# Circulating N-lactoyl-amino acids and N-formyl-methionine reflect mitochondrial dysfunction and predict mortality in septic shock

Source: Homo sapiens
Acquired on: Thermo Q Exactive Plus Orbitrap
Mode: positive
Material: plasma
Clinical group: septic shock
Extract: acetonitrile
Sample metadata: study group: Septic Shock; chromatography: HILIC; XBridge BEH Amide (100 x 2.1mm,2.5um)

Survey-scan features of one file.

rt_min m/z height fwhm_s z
3.65 271.227 9.3e4 22 -
3.65 312.547 8.1e4 13 -
3.65 228.123 7.9e4 5 -
3.65 301.139 7.4e4 8 -
3.65 141.999 6.7e4 7 -
3.67 91.054 9.8e5 10 -
3.67 518.112 9.7e5 5 1
3.67 332.243 5.1e5 7 1
3.67 262.130 4.8e5 10 -
3.67 553.058 4.5e5 13 -
3.67 158.154 3.6e5 5 -
3.67 551.061 3.3e5 17 -
3.67 432.311 3.1e5 5 -
3.67 344.041 2.8e5 17 -
3.67 402.176 2.8e5 5 -
3.67 226.107 2.6e5 7 -
3.67 442.153 2.4e5 14 1
3.67 478.197 2.0e5 7 -
3.67 653.354 1.9e5 6 -
3.67 354.176 1.8e5 8 -
3.67 207.113 1.8e5 8 -
3.67 445.054 1.7e5 12 -
3.67 232.044 1.6e5 23 -
3.67 230.046 1.4e5 22 -
3.67 219.076 1.3e5 5 -
3.67 181.072 1.2e5 11 -
3.67 254.103 1.2e5 4 -
3.67 225.123 9.8e4 7 -
3.67 656.069 9.5e4 15 -
3.67 145.032 6.4e4 13 -
3.69 74.096 7.9e5 22 -
3.69 389.056 5.0e5 17 -
3.69 139.063 2.9e5 7 -
3.69 92.057 2.7e5 4 -
3.69 289.041 2.0e5 16 -
3.69 397.044 2.0e5 19 -
3.69 339.048 1.9e5 17 -
3.69 319.165 1.5e5 7 -
3.69 148.043 1.1e5 7 -
3.69 113.107 1.1e5 6 -
3.69 418.553 1.1e5 8 -
3.69 234.041 9.8e4 19 -
3.69 253.129 8.5e4 11 -
3.69 713.565 8.3e4 7 -
3.69 364.551 7.8e4 6 -
3.69 549.064 7.4e4 6 -
3.69 150.055 7.0e4 10 -
3.69 143.082 6.3e4 48 -
3.71 304.129 1.4e6 5 1
3.71 448.051 1.3e6 17 -
3.71 499.056 1.2e6 8 -
3.71 342.044 1.2e6 21 -
3.71 393.050 1.1e6 17 -
3.71 391.053 1.1e6 17 -
3.71 177.044 1.1e6 21 -
3.71 456.332 1.0e6 5 1
3.71 179.041 1.0e6 21 -
3.71 266.116 1.0e6 5 -
3.71 501.053 9.3e5 8 -
3.71 497.059 9.1e5 8 -
3.71 285.047 8.4e5 21 -
3.71 144.066 7.4e5 17 1
3.71 442.059 7.0e5 17 -
3.71 552.060 6.9e5 11 -
3.71 127.050 6.6e5 11 1
3.71 171.076 6.4e5 5 -
3.71 707.076 6.2e5 18 1
3.71 301.060 6.2e5 6 -
3.71 287.044 5.9e5 21 -
3.71 395.047 5.8e5 18 -
3.71 450.048 5.5e5 17 -
3.71 283.050 5.4e5 19 -
3.71 83.060 5.0e5 9 -
3.71 554.057 4.7e5 17 -
3.71 202.053 4.5e5 10 -
3.71 503.050 4.1e5 8 -
3.71 721.055 4.0e5 17 -
3.71 114.055 3.9e5 18 -
3.71 101.071 3.7e5 8 -
3.71 495.062 3.3e5 10 -
3.71 181.038 3.2e5 22 -
3.71 219.113 3.2e5 5 -
3.71 272.185 3.0e5 8 -
3.71 555.056 3.0e5 11 -
3.71 446.096 2.9e5 11 2
3.71 159.076 2.9e5 11 -
3.71 79.228 2.9e5 17 -
3.71 550.062 2.8e5 17 -
3.71 393.129 2.5e5 7 -
3.71 79.006 2.3e5 17 -
3.71 99.055 2.3e5 40 -
3.71 79.450 2.2e5 16 -
3.71 605.062 2.2e5 18 -
3.71 660.063 2.0e5 8 -
3.71 556.053 2.0e5 16 1
3.71 658.066 2.0e5 10 -
3.71 128.045 1.9e5 16 -
3.71 85.048 1.9e5 7 -
3.71 124.039 1.8e5 22 -
3.71 662.060 1.8e5 7 -
3.71 141.066 1.6e5 12 -
3.71 603.064 1.5e5 8 1
3.71 872.076 1.5e5 11 -
3.71 873.075 1.4e5 15 -
3.71 383.331 1.4e5 5 -
3.71 452.045 1.4e5 16 -
3.71 630.421 1.4e5 6 -
3.71 609.055 1.4e5 16 -
3.71 341.045 1.4e5 18 -
3.71 166.086 1.3e5 16 -
3.71 79.672 1.3e5 16 -
3.71 419.551 1.3e5 7 -
3.71 412.306 1.3e5 7 -
3.71 91.052 1.2e5 9 -
3.71 505.047 1.2e5 11 -
3.71 78.784 1.1e5 16 -
3.71 118.050 1.1e5 8 -
3.71 311.548 1.0e5 13 -
3.71 100.039 1.0e5 20 -
3.71 392.050 9.9e4 6 -
3.71 131.082 8.9e4 12 -
3.71 145.061 8.9e4 14 -
3.71 723.052 8.4e4 16 -
3.71 611.053 8.4e4 8 -
3.71 108.081 7.8e4 8 -
3.71 324.175 7.6e4 13 -
3.71 93.065 7.4e4 14 -
3.71 153.066 7.4e4 27 -
3.71 120.081 7.1e4 6 -
3.73 208.043 1.1e6 5 -
3.73 302.123 1.1e6 5 1
3.73 271.075 1.0e6 5 -
3.73 279.156 9.0e5 5 -
3.73 500.285 8.8e5 5 1
3.73 140.016 6.1e5 6 -
3.73 311.070 5.1e5 5 -
3.73 295.075 4.9e5 6 -
3.73 224.092 4.6e5 4 -
3.73 126.022 4.1e5 7 -
3.73 166.032 3.8e5 6 -
3.73 76.039 2.9e5 13 -
3.73 182.081 2.6e5 8 -
3.73 168.033 2.5e5 7 -
3.73 225.069 2.5e5 8 -
3.73 607.059 2.5e5 8 -
3.73 301.118 2.4e5 16 -
3.73 874.074 2.2e5 7 1
3.73 175.112 2.2e5 5 -
3.73 319.129 2.0e5 8 -
3.73 167.107 1.7e5 6 -
3.73 98.060 1.6e5 14 -
3.73 138.055 1.5e5 16 -
3.73 447.051 1.4e5 16 -
3.73 337.051 1.4e5 17 -
3.73 113.071 1.2e5 24 -
3.73 536.133 1.2e5 8 -
3.73 394.133 1.1e5 7 -
3.73 871.077 1.1e5 13 -
3.73 194.066 1.1e5 4 -
3.73 128.107 1.0e5 12 -
3.73 183.035 8.4e4 6 -
3.73 366.549 7.5e4 10 -
3.73 84.081 6.9e4 11 -
3.73 154.050 6.6e4 11 -
3.75 170.118 1.4e6 4 -
3.75 468.153 1.4e6 5 -
3.75 188.128 1.3e6 5 -
3.75 100.076 6.7e5 6 -
3.75 153.041 5.2e5 12 -
3.75 157.061 4.0e5 5 -
3.75 388.074 4.0e5 12 1
3.75 370.064 3.8e5 11 1
3.75 255.098 3.7e5 5 -
3.75 204.123 3.5e5 6 -
3.75 203.049 3.1e5 4 -
3.75 236.095 2.9e5 4 -
3.75 142.123 2.7e5 7 -
3.75 172.097 2.7e5 5 -
3.75 204.087 2.2e5 8 -
3.75 423.140 2.2e5 6 -
3.75 190.107 2.1e5 6 -
3.75 126.012 1.7e5 6 -
3.75 146.081 1.5e5 8 -
3.75 171.102 1.2e5 6 -
3.75 256.039 1.2e5 7 -
3.75 217.107 1.2e5 6 -
3.75 153.091 1.1e5 5 -
3.75 107.086 1.0e5 6 -
3.75 186.076 9.8e4 8 -
3.75 174.076 8.3e4 9 -
3.75 101.060 7.6e4 28 -
3.75 173.081 6.7e4 7 -
3.77 544.312 1.4e6 5 1
3.77 315.232 8.5e5 5 1
3.77 113.060 7.6e5 5 -
3.77 258.170 7.3e5 9 1
3.77 169.061 6.7e5 13 1
3.77 182.048 6.5e5 5 -
3.77 445.595 6.3e5 12 1
3.77 405.129 5.7e5 12 -
3.77 297.221 4.9e5 5 -
3.77 351.253 3.6e5 5 -
3.77 333.242 3.0e5 5 -
3.77 170.970 2.9e5 10 -
3.77 269.190 2.8e5 5 -
3.77 287.200 2.7e5 5 -
3.77 262.111 2.4e5 5 -
3.77 156.113 2.3e5 6 -
3.77 285.145 1.8e5 5 -
3.77 358.143 1.8e5 16 -
3.77 268.118 1.6e5 5 -
3.77 576.109 1.6e5 5 -
3.77 527.285 1.5e5 5 -
3.77 238.107 1.5e5 8 -
3.77 102.066 1.5e5 6 -
3.77 242.059 1.4e5 7 -
3.77 199.017 1.4e5 4 -
3.77 337.176 1.3e5 8 -
3.77 244.100 1.1e5 5 -
3.77 164.038 9.6e4 7 -
3.77 549.267 8.0e4 10 -
3.77 126.055 7.7e4 20 -
3.79 160.097 1.2e6 6 -
3.79 121.028 1.1e6 5 -
3.79 142.098 7.3e5 7 -
3.79 175.071 6.9e5 8 -
3.79 154.097 6.2e5 8 -
3.79 142.086 5.9e5 5 -
3.79 254.220 4.7e5 6 -
3.79 223.054 4.6e5 11 -
3.79 323.171 4.4e5 10 -
3.79 196.061 4.2e5 5 -
3.79 175.075 3.8e5 5 -
3.79 310.176 3.1e5 11 -
3.79 466.316 3.1e5 5 -
3.79 202.028 3.1e5 5 -
3.79 473.095 2.8e5 17 1
3.79 85.028 2.8e5 10 -
3.79 95.060 2.7e5 8 -
3.79 147.080 2.4e5 5 -
3.79 454.316 2.3e5 5 -
3.79 229.155 2.2e5 6 -
3.79 90.055 1.9e5 7 -
3.79 287.137 1.7e5 7 -
3.79 256.224 1.7e5 6 -
3.79 393.223 1.7e5 8 -
3.79 448.306 1.6e5 5 -
3.79 268.075 1.5e5 8 -
3.79 430.295 1.4e5 6 -
3.79 227.049 1.3e5 8 -
3.79 187.097 1.3e5 8 -
3.79 258.081 1.3e5 5 -
3.79 522.154 1.1e5 8 -
3.79 231.134 9.8e4 7 -
3.79 146.980 9.6e4 47 -
3.79 427.089 9.3e4 19 -
3.79 316.095 8.6e4 7 -
3.79 135.081 7.5e4 53 -
3.79 181.043 7.4e4 5 -
3.79 119.086 7.1e4 37 -
3.79 237.149 6.7e4 6 -
3.79 230.140 6.7e4 8 -
3.81 555.310 4.9e5 5 1
3.81 180.102 4.9e5 8 -
3.81 128.071 4.0e5 8 -
3.81 186.113 3.1e5 13 -
3.81 252.125 2.8e5 7 -
3.81 144.982 2.0e5 36 -
3.81 189.069 1.8e5 7 -
3.81 150.113 1.7e5 4 -
3.81 390.113 1.4e5 6 -
3.81 301.097 1.2e5 16 -
3.81 221.092 1.0e5 11 -
3.81 282.120 9.2e4 13 -
3.81 413.070 8.7e4 22 -
3.81 112.087 7.8e4 7 -
3.81 112.076 7.4e4 10 -
3.81 111.092 6.7e4 48 -
3.83 421.160 8.2e5 7 1
3.83 244.066 6.3e5 6 -
3.83 266.139 5.2e5 8 1
3.83 251.075 1.6e5 6 -
3.83 243.069 1.5e5 5 -
3.83 120.044 1.2e5 5 -
3.83 270.135 1.0e5 5 -
3.83 275.160 7.4e4 5 -
3.85 269.138 1.0e6 6 1
3.85 100.112 6.2e5 10 -
3.85 264.054 3.9e5 6 -
3.85 155.070 3.6e5 6 -
3.85 100.022 3.5e5 6 -
3.85 531.310 3.4e5 6 1
3.85 229.118 1.6e5 7 -
3.85 251.128 1.6e5 7 -
3.85 299.139 1.5e5 11 -
3.85 308.018 1.4e5 6 -
3.85 274.119 1.4e5 5 -
3.85 187.072 8.3e4 8 -
3.85 228.098 7.9e4 6 -
3.85 112.039 7.8e4 5 -
3.85 206.118 7.4e4 7 -
3.87 346.064 8.8e5 7 1
3.87 118.065 8.2e5 5 -
3.87 144.045 5.4e5 5 -
3.87 156.077 4.9e5 10 -
3.87 355.114 3.7e5 5 -
3.87 383.145 2.9e5 5 -
3.87 338.087 2.9e5 5 -
3.87 143.107 2.0e5 5 -
3.87 553.294 1.6e5 5 -
3.87 458.148 1.5e5 5 -
3.87 223.015 1.4e5 7 -
3.87 309.133 1.3e5 6 -
3.87 406.133 1.2e5 11 -
3.87 408.180 1.2e5 10 -
3.87 209.117 9.8e4 7 -
3.87 241.056 8.8e4 7 -
3.87 125.096 7.9e4 10 -
3.87 557.326 7.6e4 12 -
3.87 646.416 7.2e4 5 -
3.87 180.087 6.4e4 10 -
3.89 137.046 9.7e5 6 -
3.89 298.115 8.7e5 6 -
3.89 258.055 5.8e5 5 -
3.89 166.072 5.2e5 10 -
3.89 360.069 4.3e5 5 -
3.89 535.288 3.1e5 5 -
3.89 371.138 3.0e5 13 1
3.89 337.142 2.7e5 12 -
3.89 513.299 2.2e5 6 -
3.89 173.129 1.9e5 11 -
3.89 335.067 1.8e5 13 1
3.89 289.060 1.7e5 6 -
3.89 530.104 1.7e5 5 -
3.89 269.088 1.5e5 6 -
3.89 120.066 1.2e5 12 -
3.89 89.035 1.2e5 11 -
3.89 530.332 1.2e5 5 -
3.89 288.119 1.1e5 6 -
3.89 142.061 1.0e5 7 -
3.89 287.160 1.0e5 7 -
3.89 276.984 9.6e4 4 -
3.89 203.082 9.4e4 10 -
3.89 310.092 9.4e4 5 -
3.89 170.081 8.3e4 17 -
3.89 249.021 8.3e4 6 -
3.89 256.821 7.7e4 12 -
3.89 188.092 7.4e4 34 -
3.89 175.108 7.3e4 7 -
3.89 305.080 7.2e4 12 -
3.89 354.191 6.5e4 4 -
3.89 191.107 6.2e4 8 -
3.91 148.097 1.1e6 5 -
3.91 80.948 7.8e5 12 -
3.91 168.066 6.1e5 6 1
3.91 173.165 5.7e5 5 -
3.91 162.022 5.6e5 5 -
3.91 430.316 5.6e5 5 1
3.91 173.103 4.2e5 10 -
3.91 82.945 3.0e5 12 -
3.91 287.100 2.9e5 13 -
3.91 96.922 2.1e5 12 -
3.91 189.087 2.0e5 6 -
3.91 155.045 1.9e5 5 -
3.91 222.080 1.7e5 4 -
3.91 206.150 1.5e5 5 -
3.91 237.087 1.2e5 6 -
3.91 274.165 1.1e5 7 -
3.91 291.120 9.9e4 9 -
3.91 196.865 9.3e4 11 -
3.91 207.077 9.2e4 5 -
3.91 198.862 8.9e4 12 -
3.91 278.125 8.0e4 9 -
3.91 343.006 7.8e4 10 -
3.91 172.133 7.4e4 10 -
3.91 140.904 6.3e4 10 -
3.93 103.050 6.1e5 6 -
3.93 270.170 2.9e5 6 -
3.93 308.161 2.2e5 5 -
3.93 171.063 2.1e5 5 -
3.93 134.027 1.5e5 5 -
3.93 138.907 9.3e4 11 -
3.95 219.044 7.8e5 6 -
3.95 189.074 7.1e5 6 -
3.95 285.085 5.0e5 6 -
3.95 568.348 1.9e5 5 -
3.95 152.071 1.6e5 28 -
3.95 125.071 1.6e5 34 -
3.95 281.113 1.5e5 6 -
3.95 200.103 1.5e5 10 -
3.95 321.156 1.4e5 5 -
3.95 386.059 1.3e5 5 -
3.95 241.026 1.3e5 5 -
3.95 313.100 1.2e5 6 -
3.95 416.593 1.2e5 8 2
3.97 100.076 1.5e6 5 1
3.97 174.113 1.1e6 5 1
3.97 183.069 3.1e5 10 1
3.97 175.017 3.1e5 5 -
3.97 300.181 2.8e5 10 1
